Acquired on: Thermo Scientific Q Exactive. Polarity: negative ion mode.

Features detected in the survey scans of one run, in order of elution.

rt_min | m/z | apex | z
1.25 | 407.229 | 1.2e5 | -
1.25 | 285.171 | 1.2e5 | -
1.25 | 393.213 | 1.2e5 | -
1.25 | 153.017 | 9.9e4 | -
1.25 | 373.223 | 9.7e4 | -
1.25 | 137.991 | 9.6e4 | -
1.26 | 335.171 | 3.1e5 | -
1.26 | 257.140 | 2.8e5 | -
1.26 | 349.187 | 2.1e5 | -
1.26 | 271.119 | 2.0e5 | -
1.26 | 303.145 | 1.9e5 | -
1.26 | 391.198 | 1.7e5 | -
1.26 | 243.160 | 1.5e5 | -
1.26 | 285.134 | 1.5e5 | -
1.26 | 229.144 | 1.5e5 | -
1.26 | 227.165 | 1.4e5 | -
1.26 | 307.140 | 1.2e5 | -
1.26 | 387.026 | 1.2e5 | -
1.26 | 227.093 | 1.2e5 | -
1.26 | 357.192 | 1.1e5 | -
1.26 | 125.036 | 1.1e5 | -
1.26 | 187.134 | 9.6e4 | -
1.26 | 164.072 | 8.9e4 | -
1.27 | 159.939 | 2.7e5 | -
1.27 | 191.093 | 2.5e5 | -
1.27 | 117.929 | 2.3e5 | -
1.27 | 149.945 | 2.1e5 | -
1.27 | 247.119 | 1.9e5 | -
1.27 | 158.082 | 1.8e5 | -
1.27 | 235.119 | 1.7e5 | -
1.27 | 287.114 | 1.3e5 | -
1.27 | 328.984 | 1.2e5 | -
1.27 | 213.113 | 1.2e5 | -
1.27 | 181.009 | 1.1e5 | -
1.27 | 256.996 | 1.0e5 | -
1.27 | 139.020 | 9.5e4 | -
1.27 | 130.061 | 9.2e4 | -
1.28 | 229.108 | 1.9e5 | -
1.28 | 148.907 | 1.6e5 | -
1.28 | 263.013 | 1.4e5 | -
1.28 | 144.067 | 1.3e5 | -
1.28 | 162.020 | 1.3e5 | -
1.28 | 246.981 | 1.3e5 | -
1.28 | 110.025 | 1.2e5 | -
1.28 | 197.082 | 1.1e5 | -
1.28 | 153.982 | 9.3e4 | -
1.28 | 175.098 | 8.6e4 | -
1.28 | 186.077 | 8.5e4 | -
1.28 | 127.015 | 8.1e4 | -
1.29 | 202.026 | 3.0e5 | -
1.29 | 219.087 | 2.7e5 | -
1.29 | 99.009 | 2.5e5 | -
1.29 | 133.051 | 2.2e5 | -
1.29 | 157.872 | 1.8e5 | -
1.29 | 167.071 | 1.6e5 | -
1.29 | 92.035 | 1.2e5 | -
1.29 | 173.956 | 1.2e5 | -
1.29 | 163.040 | 1.0e5 | -
1.29 | 185.045 | 8.3e4 | -
1.29 | 140.072 | 7.5e4 | -
1.29 | 154.051 | 7.4e4 | -
1.30 | 157.051 | 3.2e5 | -
1.30 | 143.991 | 2.9e5 | -
1.30 | 171.958 | 2.5e5 | -
1.30 | 114.936 | 2.1e5 | -
1.30 | 381.010 | 1.8e5 | -
1.30 | 130.051 | 1.5e5 | -
1.30 | 215.129 | 1.5e5 | -
1.30 | 246.008 | 1.3e5 | -
1.30 | 146.046 | 1.3e5 | -
1.30 | 72.993 | 1.3e5 | -
1.30 | 90.028 | 1.2e5 | -
1.30 | 133.992 | 1.2e5 | -
1.30 | 125.061 | 1.2e5 | -
1.30 | 112.015 | 1.1e5 | -
1.30 | 250.019 | 1.1e5 | -
1.30 | 168.067 | 1.0e5 | -
1.30 | 161.046 | 1.0e5 | -
1.30 | 76.012 | 9.3e4 | -
1.30 | 153.031 | 9.2e4 | -
1.30 | 202.072 | 8.4e4 | -
1.30 | 111.009 | 8.3e4 | -
1.30 | 170.082 | 7.5e4 | -
1.30 | 159.869 | 7.5e4 | -
1.30 | 147.030 | 7.1e4 | -
1.30 | 174.077 | 7.0e4 | -
1.30 | 163.061 | 6.5e4 | -
1.31 | 456.182 | 2.5e5 | 1
1.31 | 84.028 | 2.3e5 | -
1.31 | 236.971 | 2.2e5 | -
1.31 | 127.997 | 2.1e5 | -
1.31 | 116.035 | 2.0e5 | -
1.31 | 412.192 | 1.9e5 | -
1.31 | 220.996 | 1.6e5 | -
1.31 | 110.976 | 1.5e5 | -
1.31 | 149.024 | 1.3e5 | -
1.31 | 235.974 | 1.2e5 | -
1.31 | 103.957 | 1.1e5 | -
1.31 | 83.049 | 1.0e5 | -
1.31 | 142.051 | 1.0e5 | -
1.31 | 116.935 | 1.0e5 | -
1.31 | 219.124 | 9.1e4 | -
1.31 | 77.015 | 7.6e4 | -
1.32 | 176.817 | 2.4e5 | -
1.32 | 187.061 | 2.3e5 | -
1.32 | 283.029 | 2.1e5 | -
1.32 | 167.852 | 1.6e5 | -
1.32 | 484.213 | 1.4e5 | -
1.32 | 150.056 | 1.4e5 | -
1.32 | 143.035 | 1.4e5 | -
1.32 | 157.871 | 1.2e5 | -
1.32 | 126.936 | 1.0e5 | -
1.32 | 140.036 | 7.7e4 | -
1.32 | 216.088 | 7.3e4 | -
1.32 | 180.813 | 6.8e4 | -
1.33 | 178.815 | 2.9e5 | -
1.33 | 169.850 | 2.0e5 | -
1.33 | 131.035 | 1.5e5 | -
1.33 | 115.004 | 1.2e5 | -
1.33 | 192.067 | 8.6e4 | -
1.33 | 157.994 | 7.9e4 | -
1.33 | 160.061 | 7.5e4 | -
1.33 | 177.092 | 7.2e4 | -
1.34 | 173.082 | 3.3e5 | -
1.34 | 454.188 | 2.1e5 | -
1.34 | 164.035 | 2.0e5 | -
1.34 | 172.040 | 1.9e5 | -
1.34 | 189.077 | 1.7e5 | -
1.34 | 116.044 | 1.3e5 | -
1.34 | 178.051 | 1.2e5 | -
1.34 | 239.033 | 1.2e5 | -
1.34 | 166.015 | 1.0e5 | -
1.34 | 139.040 | 8.3e4 | -
1.34 | 102.056 | 7.2e4 | -
1.34 | 142.917 | 6.6e4 | -
1.34 | 90.019 | 6.4e4 | -
1.34 | 122.061 | 5.4e4 | -
1.35 | 248.998 | 2.7e5 | -
1.35 | 147.066 | 2.5e5 | -
1.35 | 114.936 | 2.3e5 | -
1.35 | 84.951 | 2.2e5 | -
1.35 | 117.019 | 2.0e5 | -
1.35 | 216.034 | 1.8e5 | -
1.35 | 169.051 | 1.2e5 | -
1.35 | 345.016 | 1.2e5 | -
1.35 | 94.972 | 1.2e5 | -
1.35 | 159.030 | 1.2e5 | -
1.35 | 172.098 | 1.1e5 | -
1.35 | 865.579 | 9.1e4 | -
1.35 | 218.980 | 8.8e4 | -
1.35 | 130.944 | 8.8e4 | -
1.35 | 232.975 | 8.8e4 | -
1.35 | 216.106 | 6.6e4 | -
1.35 | 495.068 | 6.5e4 | -
1.35 | 87.045 | 6.3e4 | -
1.36 | 115.921 | 1.7e5 | -
1.37 | 128.933 | 6.6e4 | -
1.38 | 410.222 | 1.3e5 | -
1.38 | 353.014 | 9.6e4 | -
1.38 | 124.040 | 7.6e4 | -
1.38 | 867.595 | 6.8e4 | -
1.38 | 127.874 | 6.1e4 | -
1.38 | 277.016 | 5.8e4 | -
1.38 | 181.087 | 5.7e4 | -
1.38 | 409.253 | 5.3e4 | -
1.39 | 189.862 | 2.7e5 | -
1.39 | 215.010 | 1.1e5 | -
1.39 | 125.055 | 5.8e4 | -
1.40 | 205.072 | 9.6e4 | -
1.40 | 270.798 | 6.4e4 | -
1.40 | 257.819 | 6.1e4 | -
1.41 | 138.860 | 1.6e5 | -
1.41 | 199.714 | 1.4e5 | -
1.41 | 866.592 | 1.3e5 | -
1.41 | 268.801 | 9.2e4 | -
1.41 | 214.988 | 7.7e4 | -
1.41 | 266.804 | 7.2e4 | -
1.41 | 654.302 | 6.5e4 | -
1.42 | 136.862 | 2.5e5 | -
1.42 | 173.829 | 1.7e5 | -
1.42 | 175.840 | 1.5e5 | -
1.42 | 183.005 | 1.5e5 | -
1.42 | 219.855 | 1.4e5 | -
1.42 | 221.852 | 1.1e5 | -
1.42 | 209.949 | 8.1e4 | -
1.42 | 182.010 | 7.3e4 | -
1.42 | 842.581 | 7.2e4 | -
1.42 | 162.031 | 4.9e4 | -
1.42 | 179.842 | 4.6e4 | -
1.43 | 156.866 | 3.2e5 | -
1.43 | 427.169 | 2.3e5 | 1
1.43 | 151.874 | 2.2e5 | -
1.43 | 171.831 | 2.1e5 | -
1.43 | 173.843 | 1.5e5 | -
1.43 | 514.284 | 1.4e5 | -
1.43 | 199.896 | 1.4e5 | -
1.43 | 869.610 | 9.7e4 | -
1.43 | 347.153 | 9.1e4 | -
1.43 | 365.118 | 7.3e4 | -
1.43 | 319.140 | 5.7e4 | -
1.43 | 208.845 | 5.3e4 | -
1.43 | 158.863 | 5.2e4 | -
1.43 | 126.905 | 3.0e5 | -
1.43 | 541.074 | 2.8e5 | 1
1.43 | 333.092 | 2.2e5 | -
1.43 | 138.890 | 1.4e5 | -
1.43 | 817.579 | 1.2e5 | -
1.43 | 206.057 | 1.0e5 | -
1.43 | 239.013 | 9.8e4 | -
1.43 | 261.098 | 7.2e4 | -
1.43 | 177.860 | 6.4e4 | -
1.43 | 443.164 | 6.4e4 | -
1.43 | 319.056 | 6.0e4 | -
1.43 | 451.039 | 5.6e4 | -
1.43 | 413.073 | 5.5e4 | -
1.43 | 97.965 | 5.3e4 | -
1.43 | 162.905 | 5.3e4 | -
1.43 | 152.047 | 5.2e4 | -
1.43 | 182.046 | 4.6e4 | -
1.44 | 192.049 | 2.1e5 | -
1.44 | 194.956 | 1.4e5 | -
1.44 | 319.176 | 1.2e5 | -
1.44 | 210.842 | 7.7e4 | -
1.44 | 173.004 | 6.5e4 | -
1.44 | 162.773 | 6.0e4 | -
1.44 | 170.848 | 5.3e4 | -
1.44 | 139.040 | 4.8e4 | -
1.45 | 197.720 | 2.8e5 | -
1.45 | 195.724 | 2.0e5 | -
1.45 | 152.884 | 1.3e5 | -
1.45 | 168.914 | 1.3e5 | -
1.45 | 199.715 | 1.2e5 | -
1.45 | 545.068 | 8.7e4 | -
1.45 | 369.068 | 7.3e4 | -
1.45 | 215.967 | 5.6e4 | -
1.45 | 208.044 | 5.1e4 | -
1.45 | 125.025 | 4.1e4 | -
1.46 | 182.930 | 2.2e5 | -
1.46 | 176.981 | 1.2e5 | -
1.46 | 180.860 | 1.0e5 | -
1.46 | 130.957 | 1.0e5 | -
1.46 | 226.996 | 8.6e4 | -
1.46 | 276.978 | 7.7e4 | -
1.46 | 178.859 | 7.4e4 | -
1.46 | 469.220 | 6.4e4 | -
1.46 | 349.086 | 5.2e4 | -
1.47 | 168.832 | 2.0e5 | -
1.47 | 330.919 | 1.3e5 | -
1.47 | 170.911 | 7.8e4 | -
1.47 | 152.937 | 5.8e4 | -
1.47 | 178.978 | 5.0e4 | -
1.47 | 199.061 | 4.1e4 | -
1.48 | 225.026 | 3.2e5 | -
1.48 | 130.996 | 2.8e5 | -
1.48 | 150.887 | 1.2e5 | -
1.48 | 227.023 | 9.9e4 | -
1.48 | 194.906 | 8.7e4 | -
1.48 | 210.931 | 6.4e4 | -
1.48 | 108.046 | 5.9e4 | -
1.48 | 792.531 | 5.5e4 | -
1.48 | 170.829 | 4.8e4 | -
1.48 | 159.905 | 4.8e4 | -
1.48 | 186.958 | 3.5e4 | -
1.49 | 844.563 | 6.1e4 | -
1.49 | 251.945 | 5.3e4 | -
1.49 | 154.881 | 4.6e4 | -
1.49 | 277.184 | 3.7e4 | -
1.49 | 153.092 | 3.4e4 | -
1.49 | 74.988 | 3.2e4 | -
1.50 | 126.936 | 4.5e4 | -
1.50 | 124.040 | 4.5e4 | -
1.51 | 248.973 | 9.7e4 | -
1.51 | 254.939 | 9.5e4 | -
1.51 | 133.051 | 3.9e4 | -
1.51 | 234.931 | 3.6e4 | -
1.52 | 816.531 | 1.6e5 | 1
1.52 | 332.916 | 5.2e4 | -
1.53 | 108.022 | 4.7e4 | -
1.53 | 299.259 | 4.6e4 | -
1.54 | 208.935 | 5.7e4 | -
1.54 | 144.075 | 3.9e4 | -
1.54 | 239.033 | 3.8e4 | -
1.54 | 128.933 | 3.5e4 | -
1.54 | 153.017 | 3.1e4 | -
1.55 | 188.035 | 9.1e4 | -
1.55 | 130.944 | 4.4e4 | -
1.56 | 146.867 | 1.6e5 | -
1.57 | 148.864 | 5.2e4 | -
1.57 | 141.092 | 4.1e4 | -
1.57 | 195.139 | 3.1e4 | -
1.58 | 140.964 | 2.4e5 | -
1.58 | 144.870 | 1.7e5 | -
1.58 | 195.900 | 6.5e4 | -
1.58 | 159.030 | 6.0e4 | -
1.58 | 253.942 | 3.2e4 | -
1.58 | 329.923 | 3.0e4 | -
1.59 | 99.009 | 8.9e4 | -
1.59 | 132.946 | 5.7e4 | -
1.59 | 199.954 | 5.2e4 | -
1.59 | 138.056 | 4.6e4 | -
1.60 | 128.892 | 1.9e5 | -
1.60 | 130.889 | 1.8e5 | -
1.60 | 231.077 | 6.9e4 | -
1.60 | 187.134 | 3.6e4 | -
1.61 | 252.942 | 1.9e5 | -
1.61 | 132.886 | 6.2e4 | -
1.62 | 110.899 | 4.4e4 | -
1.62 | 200.951 | 3.8e4 | -
1.64 | 197.958 | 1.2e5 | -
1.64 | 212.970 | 3.7e4 | -
1.64 | 99.020 | 3.3e4 | -
1.64 | 241.217 | 2.9e4 | -
1.65 | 82.030 | 8.5e4 | -
1.68 | 156.912 | 4.4e4 | -
1.69 | 140.964 | 1.5e5 | -
1.70 | 129.006 | 7.5e4 | -
1.70 | 197.719 | 5.3e4 | -
1.70 | 195.724 | 4.6e4 | -
1.70 | 271.835 | 3.7e4 | -
1.70 | 242.961 | 3.4e4 | -
1.73 | 278.938 | 3.3e4 | -
1.75 | 118.005 | 3.0e4 | -
1.82 | 519.348 | 4.9e4 | 1
1.82 | 460.330 | 4.5e4 | -
1.82 | 269.838 | 3.4e4 | -
1.82 | 175.965 | 3.3e4 | -
1.82 | 261.813 | 3.3e4 | -
1.83 | 258.819 | 4.6e4 | -
1.83 | 93.021 | 3.1e4 | -
1.84 | 259.816 | 2.6e5 | -
1.84 | 219.845 | 1.3e5 | -
1.84 | 184.927 | 9.1e4 | -
1.84 | 221.842 | 7.8e4 | -
1.84 | 177.845 | 5.4e4 | -
1.84 | 256.822 | 5.3e4 | -
1.84 | 253.827 | 4.3e4 | -
1.84 | 263.852 | 3.3e4 | -
1.85 | 182.930 | 2.2e5 | -
1.85 | 459.327 | 1.4e5 | -
1.85 | 179.842 | 5.4e4 | -
1.85 | 299.829 | 4.3e4 | -
1.85 | 403.264 | 3.5e4 | -
1.85 | 301.826 | 3.1e4 | -
1.85 | 346.260 | 2.9e4 | -
1.87 | 215.051 | 9.8e4 | -
1.87 | 87.973 | 6.4e4 | -
1.87 | 105.961 | 4.4e4 | -
1.88 | 195.976 | 1.1e5 | -
1.88 | 106.041 | 8.6e4 | -
1.88 | 118.001 | 3.7e4 | -
1.88 | 202.958 | 3.0e4 | -
1.89 | 164.984 | 8.7e4 | -
1.89 | 200.961 | 8.2e4 | -
1.89 | 193.979 | 8.0e4 | -
1.89 | 181.135 | 5.7e4 | -
1.89 | 199.964 | 4.5e4 | -
1.89 | 208.991 | 4.3e4 | -
1.89 | 163.988 | 4.2e4 | -
1.89 | 142.925 | 4.2e4 | -
1.89 | 105.046 | 2.9e4 | -
1.90 | 186.104 | 3.1e5 | 1
1.90 | 140.976 | 1.6e5 | -
1.90 | 142.973 | 1.6e5 | -
1.90 | 144.970 | 5.1e4 | -
1.90 | 116.004 | 4.8e4 | -
1.90 | 219.027 | 4.5e4 | -
1.90 | 218.031 | 4.5e4 | -
1.90 | 206.942 | 3.9e4 | -
1.91 | 299.202 | 2.9e5 | -
1.91 | 297.153 | 2.4e5 | 1
1.91 | 301.217 | 1.9e5 | -
1.91 | 113.061 | 1.5e5 | -
1.91 | 159.939 | 1.3e5 | -
1.91 | 118.918 | 1.2e5 | -
1.91 | 339.200 | 6.9e4 | -
1.91 | 89.970 | 5.2e4 | -
1.91 | 161.936 | 4.1e4 | -
1.91 | 117.929 | 4.0e4 | -
1.91 | 233.030 | 4.0e4 | -
1.92 | 241.073 | 3.2e5 | -
1.92 | 180.034 | 3.1e5 | -
1.92 | 281.249 | 3.0e5 | -
1.92 | 221.155 | 2.9e5 | -
1.92 | 123.057 | 2.9e5 | -
1.92 | 243.009 | 2.9e5 | -
1.92 | 269.212 | 2.7e5 | -
1.92 | 265.075 | 2.6e5 | -
1.92 | 126.905 | 2.6e5 | -
1.92 | 199.170 | 2.5e5 | -
1.92 | 271.228 | 2.4e5 | -
1.92 | 140.994 | 2.2e5 | -
1.92 | 205.035 | 2.1e5 | -
1.92 | 269.140 | 1.5e5 | -
1.92 | 309.171 | 1.2e5 | -
1.92 | 139.998 | 1.1e5 | -
1.92 | 299.259 | 1.0e5 | -
1.92 | 227.202 | 1.0e5 | -
1.92 | 295.264 | 8.8e4 | -
1.92 | 341.137 | 8.6e4 | -
1.92 | 129.092 | 8.1e4 | -
